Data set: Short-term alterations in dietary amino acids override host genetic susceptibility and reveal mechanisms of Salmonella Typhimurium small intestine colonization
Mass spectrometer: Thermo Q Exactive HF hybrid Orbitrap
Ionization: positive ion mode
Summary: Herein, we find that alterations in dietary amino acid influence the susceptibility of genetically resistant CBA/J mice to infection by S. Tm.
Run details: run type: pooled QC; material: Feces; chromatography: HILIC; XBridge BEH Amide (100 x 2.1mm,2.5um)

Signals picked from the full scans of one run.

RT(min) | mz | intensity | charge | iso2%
10.28 | 390.198 | 6.1e5 | 1 | -
10.28 | 447.220 | 5.6e5 | - | -
10.28 | 391.193 | 4.1e5 | - | -
10.29 | 308.182 | 1.7e6 | 1 | 2
10.29 | 376.219 | 6.9e5 | 1 | -
10.29 | 319.161 | 1.8e6 | - | -
10.29 | 572.242 | 1.3e6 | 1 | 6
10.30 | 291.166 | 1.4e6 | 1 | -
10.30 | 118.086 | 8.2e5 | - | -
10.30 | 310.163 | 3.9e5 | - | -
10.31 | 74.096 | 3.0e6 | - | -
10.31 | 363.187 | 1.2e6 | 1 | -
10.31 | 335.192 | 8.5e5 | 1 | -
10.31 | 475.226 | 6.6e5 | 1 | -
10.31 | 846.308 | 5.5e5 | 1 | -
10.32 | 309.157 | 4.8e5 | - | -
10.33 | 110.009 | 2.8e6 | - | -
10.33 | 298.187 | 4.1e5 | - | -
10.33 | 689.211 | 3.9e5 | 1 | -
10.33 | 851.265 | 4.1e5 | 1 | -
10.35 | 73.532 | 7.2e5 | - | -
10.35 | 112.006 | 3.4e6 | - | -
10.35 | 114.004 | 2.7e6 | - | -
10.36 | 82.014 | 1.0e6 | - | -
10.36 | 318.177 | 5.7e5 | - | -
10.36 | 351.206 | 5.7e5 | - | -
10.37 | 114.004 | 3.4e6 | - | -
10.37 | 82.538 | 2.4e6 | - | -
10.37 | 268.948 | 4.3e5 | - | -
10.37 | 200.973 | 4.1e5 | 1 | -
10.38 | 337.969 | 1.7e6 | - | -
10.38 | 94.045 | 1.7e6 | - | -
10.38 | 339.967 | 7.6e5 | 1 | 20
10.38 | 423.955 | 5.2e5 | - | -
10.38 | 242.000 | 3.2e6 | 1 | -
10.38 | 225.987 | 1.6e6 | 1 | -
10.38 | 73.532 | 1.1e6 | - | -
10.38 | 115.004 | 4.5e5 | - | -
10.39 | 224.990 | 1.6e6 | - | -
10.39 | 182.962 | 7.6e5 | - | -
10.39 | 689.198 | 5.2e5 | 1 | 16
10.40 | 111.010 | 3.3e6 | - | -
10.40 | 684.255 | 1.6e6 | 1 | 9
10.40 | 83.536 | 4.1e5 | - | -
10.43 | 171.043 | 6.6e5 | - | -
10.43 | 118.086 | 7.3e5 | - | -
10.43 | 109.025 | 6.0e5 | - | -
10.44 | 111.010 | 3.2e6 | - | -
10.45 | 130.017 | 1.2e6 | - | -
10.45 | 83.536 | 4.1e5 | - | -
10.45 | 73.532 | 1.2e6 | - | -
10.45 | 156.031 | 7.1e5 | - | -
10.45 | 338.970 | 6.3e5 | - | -
10.45 | 355.980 | 5.9e5 | - | -
10.45 | 116.001 | 4.8e5 | - | -
10.45 | 83.038 | 3.9e5 | - | -
10.46 | 82.538 | 2.9e6 | - | -
10.46 | 82.014 | 1.3e6 | - | -
10.46 | 132.014 | 5.5e5 | - | -
10.46 | 317.978 | 4.3e5 | 1 | -
10.46 | 283.026 | 6.2e5 | - | -
10.46 | 378.996 | 5.3e5 | - | -
10.46 | 309.974 | 4.9e5 | - | -
10.47 | 123.040 | 3.0e6 | 1 | 14
10.47 | 94.045 | 1.7e6 | - | -
10.47 | 243.997 | 8.5e5 | - | -
10.47 | 192.062 | 8.2e5 | 1 | -
10.47 | 244.024 | 6.6e5 | 1 | 20
10.47 | 204.995 | 5.9e5 | - | -
10.47 | 146.030 | 5.9e5 | - | -
10.47 | 318.975 | 5.0e5 | - | -
10.47 | 161.971 | 4.4e5 | 1 | 17
10.47 | 316.977 | 1.6e6 | - | -
10.47 | 111.012 | 9.0e5 | - | -
10.47 | 157.028 | 8.2e5 | - | -
10.47 | 221.008 | 6.4e5 | - | -
10.47 | 445.115 | 5.5e5 | 1 | 29
10.47 | 347.167 | 5.4e5 | 1 | -
10.47 | 384.952 | 4.0e5 | 1 | 46
10.47 | 203.998 | 6.1e5 | - | -
10.47 | 429.102 | 4.0e5 | - | -
10.48 | 206.992 | 5.0e5 | - | -
10.49 | 82.538 | 2.5e6 | - | -
10.50 | 319.161 | 5.0e5 | - | -
10.51 | 522.203 | 1.1e6 | 1 | 6
10.51 | 252.163 | 5.5e5 | 2 | -
10.52 | 331.135 | 2.5e6 | 1 | 17
10.52 | 118.086 | 7.5e5 | - | -
10.53 | 616.318 | 6.1e5 | 2 | -
10.54 | 298.053 | 4.7e5 | 1 | -
10.54 | 310.163 | 3.9e5 | - | -
10.56 | 152.039 | 8.9e5 | - | -
10.57 | 152.036 | 1.6e6 | - | -
10.58 | 348.188 | 5.5e5 | - | -
10.60 | 273.144 | 1.3e6 | 1 | -
10.61 | 118.086 | 8.2e5 | - | -
10.61 | 77.290 | 7.9e5 | - | -
10.61 | 218.186 | 7.9e5 | 1 | -
10.61 | 990.001 | 5.4e5 | 2 | -
10.62 | 77.291 | 3.9e5 | - | -
10.63 | 291.155 | 2.1e6 | - | -
10.63 | 311.169 | 1.6e6 | - | -
10.63 | 365.209 | 4.4e5 | 2 | -
10.63 | 349.172 | 3.9e5 | - | -
10.63 | 331.147 | 1.2e6 | 1 | -
10.64 | 846.308 | 6.9e5 | 1 | 15
10.64 | 617.324 | 5.3e5 | - | -
10.65 | 293.136 | 2.2e6 | - | -
10.65 | 479.290 | 1.9e6 | 2 | -
10.66 | 353.218 | 1.3e6 | 1 | -
10.66 | 584.801 | 1.0e6 | - | -
10.67 | 472.784 | 2.6e6 | - | -
10.67 | 118.086 | 9.1e5 | - | -
10.67 | 422.224 | 4.3e5 | 1 | -
10.68 | 74.096 | 2.9e6 | - | -
10.68 | 585.303 | 6.9e5 | - | -
10.68 | 309.179 | 4.1e5 | - | -
10.69 | 383.229 | 1.8e6 | 1 | -
10.69 | 156.593 | 1.1e6 | - | -
10.70 | 410.213 | 7.0e5 | - | -
10.71 | 434.213 | 1.8e6 | - | -
10.72 | 516.325 | 5.0e5 | - | -
10.75 | 325.160 | 6.5e5 | - | -
10.75 | 329.218 | 2.0e6 | 1 | -
10.75 | 156.593 | 1.9e6 | - | -
10.77 | 76.027 | 2.6e6 | - | -
10.77 | 357.224 | 1.8e6 | - | -
10.77 | 381.224 | 1.5e6 | 1 | -
10.77 | 175.119 | 1.0e6 | - | -
10.77 | 116.071 | 5.4e5 | - | -
10.77 | 393.720 | 3.9e5 | - | -
10.78 | 156.077 | 6.7e5 | - | -
10.78 | 462.238 | 5.2e5 | 2 | -
10.78 | 303.203 | 4.1e5 | - | -
10.78 | 258.666 | 8.8e5 | 2 | -
10.79 | 517.309 | 4.1e5 | 1 | -
10.79 | 689.211 | 2.4e6 | - | -
10.79 | 259.158 | 2.1e6 | 2 | -
10.79 | 163.060 | 1.1e6 | 1 | -
10.79 | 400.267 | 6.2e5 | - | -
10.79 | 385.146 | 4.4e5 | - | -
10.79 | 522.203 | 3.0e6 | 1 | -
10.79 | 325.113 | 2.8e6 | 1 | -
10.79 | 506.180 | 1.5e6 | 1 | 6
10.79 | 76.138 | 1.2e6 | - | -
10.79 | 319.133 | 1.1e6 | - | -
10.79 | 504.192 | 7.7e5 | 1 | -
10.79 | 328.139 | 6.1e5 | 1 | -
10.79 | 280.139 | 5.3e5 | - | -
10.79 | 741.304 | 4.4e5 | 1 | -
10.80 | 465.274 | 1.7e6 | - | -
10.80 | 171.061 | 8.6e5 | - | -
10.80 | 171.064 | 4.2e5 | - | -
10.80 | 145.050 | 7.5e5 | - | -
10.80 | 127.039 | 6.6e5 | - | -
10.80 | 282.118 | 6.1e5 | - | -
10.80 | 162.076 | 5.8e5 | - | -
10.80 | 343.123 | 5.3e5 | - | -
10.80 | 342.139 | 4.8e5 | 1 | -
10.80 | 268.103 | 4.8e5 | - | -
10.80 | 200.637 | 4.6e5 | 2 | -
10.81 | 667.229 | 2.1e6 | 1 | -
10.81 | 278.123 | 6.9e5 | 1 | -
10.81 | 649.218 | 4.6e5 | 1 | -
10.81 | 85.029 | 1.6e6 | 1 | -
10.81 | 97.029 | 1.6e6 | 1 | -
10.81 | 465.776 | 7.6e5 | - | -
10.81 | 690.215 | 6.2e5 | - | -
10.82 | 74.096 | 2.6e6 | - | -
10.82 | 156.077 | 7.3e5 | - | -
10.84 | 479.272 | 6.8e5 | 2 | -
10.84 | 76.027 | 2.9e6 | - | -
10.84 | 76.028 | 7.4e5 | - | -
10.84 | 846.308 | 5.8e5 | 1 | 14
10.84 | 142.590 | 5.6e5 | - | -
10.85 | 596.277 | 2.0e6 | 1 | 6
10.85 | 480.182 | 1.1e6 | - | -
10.85 | 394.183 | 5.8e5 | 1 | -
10.86 | 118.086 | 9.3e5 | - | -
10.86 | 129.139 | 3.9e5 | - | -
10.87 | 427.229 | 4.2e5 | - | -
10.88 | 366.187 | 1.0e6 | - | -
10.88 | 480.280 | 4.0e5 | 2 | -
10.88 | 391.730 | 1.4e6 | - | -
10.88 | 493.293 | 5.4e5 | 2 | -
10.89 | 486.285 | 1.1e6 | 2 | -
10.89 | 423.208 | 1.0e6 | - | -
10.89 | 370.074 | 4.9e5 | 1 | 11
10.89 | 437.224 | 1.6e6 | 1 | 3
10.89 | 129.139 | 5.0e5 | - | -
10.90 | 74.096 | 2.9e6 | - | -
10.90 | 414.714 | 2.9e6 | 2 | -
10.90 | 372.261 | 1.9e6 | 1 | -
10.90 | 355.209 | 1.3e6 | - | -
10.90 | 392.231 | 5.1e5 | - | -
10.91 | 777.324 | 6.5e5 | - | -
10.92 | 118.086 | 8.4e5 | - | -
10.93 | 776.822 | 8.7e5 | 1 | -
10.93 | 429.282 | 5.3e5 | 1 | -
10.94 | 443.298 | 5.6e5 | 1 | -
10.95 | 489.314 | 5.1e5 | - | -
10.96 | 245.161 | 6.6e5 | 2 | -
10.96 | 204.171 | 4.9e5 | - | -
10.98 | 473.308 | 6.6e5 | 1 | -
10.99 | 331.220 | 7.1e5 | 1 | -
11.00 | 166.114 | 1.3e6 | - | -
11.00 | 396.198 | 4.1e5 | - | -
11.00 | 481.214 | 4.5e5 | 1 | -
11.02 | 450.208 | 1.2e6 | 1 | -
11.02 | 567.780 | 9.1e5 | 2 | -
11.03 | 129.139 | 6.2e5 | - | -
11.06 | 346.245 | 9.0e5 | - | -
11.06 | 524.256 | 4.4e5 | - | -
11.06 | 385.219 | 1.0e6 | 1 | -
11.06 | 470.235 | 3.9e5 | - | -
11.07 | 74.096 | 2.6e6 | - | -
11.07 | 473.224 | 6.2e5 | - | -
11.07 | 162.076 | 5.5e5 | - | -
11.08 | 412.230 | 5.6e5 | - | -
11.09 | 152.111 | 5.3e5 | 2 | -
11.10 | 310.192 | 1.4e6 | - | -
11.10 | 413.213 | 7.6e5 | - | -
11.10 | 452.224 | 5.8e5 | - | -
11.10 | 727.288 | 1.1e6 | 2 | -
11.11 | 162.076 | 5.7e5 | - | -
11.11 | 310.694 | 3.9e5 | 2 | -
11.12 | 74.096 | 2.7e6 | - | -
11.12 | 341.193 | 4.1e5 | 1 | 19
11.12 | 125.986 | 2.0e6 | - | -
11.12 | 167.013 | 8.9e5 | - | -
11.13 | 493.200 | 5.9e5 | - | -
11.13 | 522.203 | 4.7e5 | 1 | 8
11.14 | 84.960 | 3.1e6 | - | -
11.14 | 162.076 | 5.3e5 | - | -
11.14 | 527.158 | 4.6e5 | 1 | -
11.15 | 147.169 | 5.0e5 | 1 | -
11.18 | 143.997 | 3.6e6 | - | -
11.18 | 129.139 | 7.7e5 | - | -
11.18 | 162.076 | 5.4e5 | - | -
11.18 | 90.526 | 1.0e6 | - | -
11.19 | 129.981 | 1.3e6 | - | -
11.19 | 474.833 | 7.6e5 | - | -
11.19 | 385.902 | 1.2e6 | 1 | 4
11.19 | 171.008 | 7.8e5 | - | -
11.19 | 81.521 | 6.8e5 | - | -
11.19 | 97.992 | 5.9e5 | - | -
11.20 | 90.526 | 9.9e5 | - | -
11.20 | 296.971 | 8.9e5 | 1 | -
11.20 | 232.928 | 8.3e5 | - | -
11.20 | 185.023 | 1.6e6 | 1 | -
11.20 | 344.875 | 1.3e6 | - | -
11.20 | 147.169 | 5.5e5 | - | -
11.20 | 596.171 | 5.2e5 | 2 | -
11.20 | 88.953 | 4.4e5 | - | -
11.21 | 273.955 | 9.1e5 | - | -
11.21 | 129.979 | 7.0e5 | 1 | -
11.21 | 70.013 | 4.0e5 | - | -
11.22 | 582.828 | 4.3e5 | 2 | -
11.22 | 74.096 | 2.5e6 | - | -
11.22 | 90.526 | 9.5e5 | - | -
11.23 | 129.139 | 6.7e5 | - | -
11.24 | 74.096 | 2.7e6 | - | -
11.25 | 509.166 | 5.6e5 | - | -
11.26 | 162.076 | 6.0e5 | - | -
11.27 | 243.655 | 6.4e5 | 2 | -
11.32 | 74.096 | 2.6e6 | - | -
11.32 | 162.076 | 5.4e5 | - | -
11.33 | 84.960 | 3.3e6 | - | -
11.34 | 74.096 | 2.5e6 | - | -
11.36 | 332.229 | 4.7e5 | 1 | -
11.37 | 493.200 | 1.8e6 | 1 | 4
11.39 | 74.096 | 2.6e6 | - | -
11.41 | 167.013 | 1.9e6 | - | -
11.41 | 846.308 | 6.5e5 | 1 | 12
11.42 | 125.986 | 3.3e6 | - | -
11.43 | 167.013 | 1.5e6 | - | -
11.43 | 426.258 | 4.0e5 | 2 | -
11.45 | 167.013 | 1.4e6 | - | -
11.46 | 74.096 | 2.2e6 | - | -
11.46 | 125.986 | 2.7e6 | - | -
11.46 | 167.013 | 1.3e6 | - | -
11.48 | 125.986 | 2.6e6 | - | -
11.49 | 447.256 | 6.1e5 | - | -
11.53 | 125.986 | 2.1e6 | - | -
11.53 | 74.096 | 2.5e6 | - | -
11.54 | 741.801 | 5.5e5 | 2 | -
11.55 | 419.261 | 9.4e5 | 1 | 2
11.55 | 443.728 | 5.2e5 | 2 | -
11.55 | 167.013 | 9.4e5 | - | -
11.55 | 162.076 | 5.3e5 | - | -
11.56 | 577.617 | 5.6e5 | 3 | -
11.57 | 912.362 | 4.1e5 | 2 | -
11.58 | 74.096 | 2.2e6 | - | -
11.61 | 125.986 | 1.6e6 | - | -
11.67 | 666.245 | 7.7e5 | 1 | 8
11.67 | 74.096 | 2.5e6 | - | -
11.68 | 125.986 | 1.3e6 | - | -
11.68 | 309.166 | 1.6e6 | 1 | -
11.68 | 851.264 | 1.3e6 | 1 | 11
11.69 | 337.172 | 2.2e6 | 1 | 2
11.69 | 318.130 | 1.8e6 | - | -
11.70 | 146.165 | 1.2e6 | - | -
11.70 | 162.076 | 5.6e5 | - | -
11.70 | 175.119 | 4.0e5 | 1 | -
11.71 | 446.225 | 1.1e6 | 1 | 3
11.71 | 308.218 | 1.1e6 | - | -
11.74 | 74.096 | 2.5e6 | - | -
11.75 | 74.096 | 2.4e6 | - | -
11.77 | 125.986 | 1.1e6 | - | -
11.80 | 162.076 | 5.3e5 | - | -
11.82 | 167.013 | 4.4e5 | - | -
11.83 | 515.755 | 4.6e5 | 2 | -
11.84 | 162.076 | 5.3e5 | - | -
11.85 | 74.096 | 2.4e6 | - | -
11.88 | 146.165 | 8.4e5 | - | -
11.89 | 74.096 | 2.4e6 | - | -
11.89 | 125.986 | 8.5e5 | - | -
11.89 | 162.076 | 5.6e5 | - | -
11.92 | 74.096 | 2.2e6 | - | -
11.93 | 162.076 | 5.3e5 | - | -
11.93 | 74.096 | 2.4e6 | - | -
11.98 | 74.096 | 2.4e6 | - | -
11.98 | 118.086 | 8.2e5 | - | -
11.99 | 146.165 | 7.2e5 | - | -
11.99 | 162.076 | 5.4e5 | - | -
12.01 | 74.096 | 2.2e6 | - | -
12.02 | 74.096 | 2.4e6 | - | -
12.03 | 74.096 | 2.3e6 | - | -
12.04 | 74.096 | 2.3e6 | - | -
12.04 | 146.165 | 6.5e5 | - | -
12.06 | 74.096 | 2.3e6 | - | -
12.06 | 162.076 | 5.3e5 | - | -
12.06 | 125.986 | 6.8e5 | - | -
12.07 | 74.096 | 2.4e6 | - | -
12.08 | 125.986 | 7.0e5 | - | -
12.08 | 118.086 | 8.1e5 | - | -
12.12 | 146.165 | 6.9e5 | - | -
12.13 | 118.086 | 8.4e5 | - | -
12.13 | 125.986 | 6.9e5 | - | -
12.13 | 633.271 | 2.5e6 | 1 | 7
12.14 | 74.096 | 2.4e6 | - | -
12.15 | 74.096 | 2.4e6 | - | -
12.15 | 162.076 | 5.6e5 | - | -
12.16 | 125.986 | 6.5e5 | - | -
12.18 | 74.096 | 2.4e6 | - | -
12.20 | 118.086 | 8.1e5 | - | -
12.25 | 74.096 | 2.3e6 | - | -
12.25 | 162.076 | 5.3e5 | - | -
12.26 | 74.096 | 2.3e6 | - | -
12.30 | 74.096 | 2.3e6 | - | -
12.36 | 118.086 | 8.6e5 | - | -
12.36 | 146.165 | 5.7e5 | - | -
12.36 | 162.076 | 5.5e5 | - | -
12.36 | 74.096 | 2.4e6 | - | -
12.37 | 309.166 | 1.2e6 | - | -
12.37 | 918.329 | 1.0e6 | 2 | -
12.39 | 74.096 | 2.3e6 | - | -
12.41 | 74.096 | 2.3e6 | - | -
12.41 | 162.076 | 5.5e5 | - | -
12.45 | 146.165 | 4.4e5 | - | -
12.48 | 74.096 | 2.3e6 | - | -
12.48 | 162.076 | 5.5e5 | - | -
12.48 | 74.096 | 2.4e6 | - | -
12.51 | 74.096 | 2.4e6 | - | -
12.53 | 118.086 | 7.9e5 | - | -
12.55 | 125.986 | 5.2e5 | - | -
12.55 | 162.076 | 5.8e5 | - | -
12.57 | 74.096 | 2.4e6 | - | -
12.58 | 1000.860 | 5.5e5 | - | -
12.59 | 74.096 | 2.4e6 | - | -
12.59 | 146.165 | 4.4e5 | - | -
12.59 | 118.086 | 9.0e5 | - | -
12.60 | 278.123 | 4.1e5 | - | -
12.61 | 999.356 | 2.9e6 | 2 | -
12.62 | 74.096 | 2.4e6 | - | -
12.66 | 74.096 | 2.4e6 | - | -
12.67 | 74.096 | 2.4e6 | - | -
12.69 | 74.096 | 2.2e6 | - | -
12.70 | 118.086 | 8.6e5 | - | -
12.71 | 74.096 | 2.3e6 | - | -
12.76 | 74.096 | 2.3e6 | - | -
12.80 | 74.096 | 2.4e6 | - | -
12.82 | 74.096 | 2.3e6 | - | -
12.86 | 74.096 | 2.3e6 | - | -
12.86 | 125.986 | 4.6e5 | - | -
12.89 | 118.086 | 8.2e5 | - | -
12.90 | 74.096 | 2.2e6 | - | -
12.91 | 74.096 | 2.3e6 | - | -
12.92 | 74.096 | 2.3e6 | - | -
12.94 | 74.096 | 2.3e6 | - | -
12.95 | 74.096 | 2.3e6 | - | -
13.00 | 118.086 | 8.9e5 | - | -
13.01 | 74.096 | 2.2e6 | - | -
13.02 | 74.096 | 2.3e6 | - | -
13.04 | 125.986 | 4.4e5 | - | -
13.09 | 125.986 | 4.2e5 | - | -
13.10 | 74.096 | 2.1e6 | - | -
13.12 | 118.086 | 8.7e5 | - | -
13.13 | 74.096 | 2.2e6 | - | -
13.18 | 74.096 | 2.2e6 | - | -
